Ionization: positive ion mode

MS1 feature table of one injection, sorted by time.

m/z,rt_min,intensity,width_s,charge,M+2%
613.485,16.56,2.5e1,4,-,-
435.144,16.57,6.7e1,8,-,-
437.143,16.57,6.4e1,6,-,-
347.240,16.57,3.5e1,7,-,-
568.474,16.58,6.2e1,6,-,-
524.454,16.58,4.6e1,5,-,-
524.445,16.60,3.9e1,6,-,-
480.415,16.60,3.0e1,4,-,-
445.306,16.61,5.9e1,8,-,-
885.557,16.61,4.0e1,9,-,-
177.048,16.61,2.4e1,3,-,-
485.378,16.62,3.6e1,4,-,-
750.509,16.64,4.5e1,5,1,-
571.427,16.65,6.3e1,2,1,-
150.028,16.65,3.2e1,5,-,-
399.197,16.65,2.3e1,3,-,-
261.142,16.66,3.8e1,5,-,-
170.093,16.66,3.6e1,13,-,-
755.480,16.66,2.4e1,5,-,-
177.051,16.67,2.4e1,6,-,-
167.032,16.68,8.3e1,4,1,-
484.381,16.68,2.4e1,24,-,-
147.064,16.68,3.6e1,5,-,-
111.045,16.68,3.3e1,6,-,-
259.186,16.69,8.6e1,4,-,-
129.054,16.70,5.8e1,5,-,-
700.565,16.70,4.3e1,5,-,-
440.354,16.71,2.4e1,10,-,-
345.241,16.73,5.2e1,8,-,-
759.225,16.75,2.3e1,7,-,-
431.354,16.76,2.4e1,7,-,-
102.075,16.77,8.0e1,27,-,-
188.958,16.79,3.7e1,19,-,-
182.188,16.79,3.1e1,8,-,-
377.222,16.79,2.6e1,3,-,-
445.364,16.82,3.7e1,4,-,-
177.054,16.83,2.3e1,7,-,-
102.074,16.87,6.5e1,13,-,-
345.237,16.88,2.7e1,5,-,-
759.443,16.88,2.7e1,3,-,-
124.087,16.88,2.5e1,20,-,-
738.512,16.89,9.7e1,3,-,-
559.430,16.89,4.5e1,5,-,-
177.052,16.90,2.4e1,3,-,-
234.960,16.90,2.4e1,8,-,-
440.351,16.90,2.3e1,11,-,-
758.216,16.90,2.4e1,9,-,-
610.182,16.92,8.0e1,4,1,44
611.181,16.93,4.5e1,4,-,-
182.190,16.93,2.8e1,10,-,-
720.406,16.94,7.5e1,3,-,-
760.443,16.94,7.4e1,4,-,-
800.475,16.94,3.8e1,5,-,-
663.381,16.94,3.6e1,2,-,-
146.979,16.94,3.0e1,5,-,-
679.352,16.94,2.9e1,2,-,-
787.460,16.95,8.0e1,8,-,-
685.429,16.95,4.3e1,4,-,-
686.442,16.95,3.8e1,4,-,-
821.513,16.95,3.2e1,4,-,-
778.540,16.95,9.8e1,5,1,-
836.555,16.95,3.6e1,5,-,-
847.566,16.96,8.1e1,4,1,-
337.268,16.96,5.6e1,4,-,-
475.339,16.96,5.4e1,2,-,-
462.326,16.96,3.9e1,4,-,-
353.263,16.96,3.5e1,3,-,-
333.242,16.96,3.3e1,4,-,-
831.570,16.97,9.5e1,4,1,-
747.503,16.97,8.4e1,5,1,-
826.542,16.97,8.2e1,4,1,-
834.570,16.97,7.5e1,2,1,-
583.429,16.97,4.8e1,5,-,-
605.369,16.97,4.7e1,8,-,-
808.552,16.97,3.8e1,5,1,-
469.276,16.97,2.8e1,6,-,-
927.596,16.97,2.3e1,3,-,-
831.559,16.98,1.0e2,4,-,-
789.511,16.98,6.0e1,4,-,-
595.432,16.98,3.5e1,4,-,-
623.384,16.98,3.3e1,4,1,-
584.430,16.98,3.3e1,4,-,-
555.404,16.98,3.2e1,4,-,-
543.393,16.98,2.7e1,5,-,-
489.352,16.98,2.7e1,6,-,-
810.528,16.99,8.9e1,6,1,-
1084.840,16.99,6.1e1,4,-,-
503.352,16.99,2.7e1,5,-,-
626.470,16.99,2.5e1,5,-,-
559.394,16.99,2.3e1,5,-,-
462.320,17.00,3.8e1,4,-,-
815.490,17.00,3.7e1,5,1,-
806.545,17.00,2.4e1,5,-,-
663.392,17.01,4.7e1,5,-,-
623.373,17.01,2.9e1,3,-,-
102.076,17.01,7.1e1,7,-,-
772.481,17.01,4.9e1,6,1,-
321.310,17.01,4.9e1,5,-,-
312.323,17.01,4.3e1,4,-,-
503.361,17.01,3.2e1,3,-,-
